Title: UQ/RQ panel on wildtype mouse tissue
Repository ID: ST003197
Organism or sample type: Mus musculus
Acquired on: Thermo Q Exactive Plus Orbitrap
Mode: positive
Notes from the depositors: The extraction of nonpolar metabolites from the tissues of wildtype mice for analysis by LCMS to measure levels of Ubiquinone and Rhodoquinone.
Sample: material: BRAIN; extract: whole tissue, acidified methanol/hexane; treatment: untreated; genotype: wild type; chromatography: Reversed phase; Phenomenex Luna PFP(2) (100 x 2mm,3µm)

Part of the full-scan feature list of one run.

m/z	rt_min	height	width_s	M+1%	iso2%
775.594	1.27	5.5e4	2	-	-
822.572	1.27	2.4e4	2	-	-
854.549	1.27	2.7e4	7	-	-
818.597	1.27	3.6e4	3	-	-
902.805	1.27	3.1e4	4	-	-
854.733	1.28	4.0e4	6	-	-
928.783	1.28	2.9e4	59	-	-
600.512	1.28	4.4e4	16	-	-
641.366	1.28	8.3e4	7	-	-
630.632	1.28	5.5e4	10	-	-
852.508	1.28	3.6e4	1	-	-
730.435	1.28	3.3e4	5	-	-
729.420	1.29	6.1e4	7	-	-
830.556	1.29	3.7e4	2	-	-
773.445	1.29	3.7e4	6	-	-
862.499	1.29	3.0e4	2	53	-
918.547	1.29	2.7e4	26	-	-
889.585	1.29	5.0e4	2	-	-
625.393	1.29	3.3e4	9	-	-
713.444	1.29	3.0e4	4	-	-
642.369	1.29	2.9e4	7	-	-
831.721	1.29	3.0e4	2	-	-
822.543	1.30	2.7e4	1	-	-
621.440	1.30	7.7e4	2	-	-
906.622	1.30	5.5e4	4	-	-
604.416	1.30	4.0e4	11	-	-
850.785	1.30	3.4e4	4	-	-
648.440	1.30	3.4e4	6	-	-
847.628	1.30	4.7e4	4	-	-
607.391	1.30	4.7e4	1	-	-
947.663	1.30	4.5e4	4	65	-
816.562	1.30	6.6e4	4	-	-
740.523	1.30	5.2e4	26	-	-
874.499	1.30	4.1e4	10	-	-
776.265	1.30	3.8e4	51	-	-
716.554	1.30	3.3e4	62	-	-
768.322	1.30	2.9e4	8	-	-
748.561	1.31	8.2e4	3	-	-
773.589	1.31	4.8e4	23	-	-
852.498	1.31	4.2e4	5	-	-
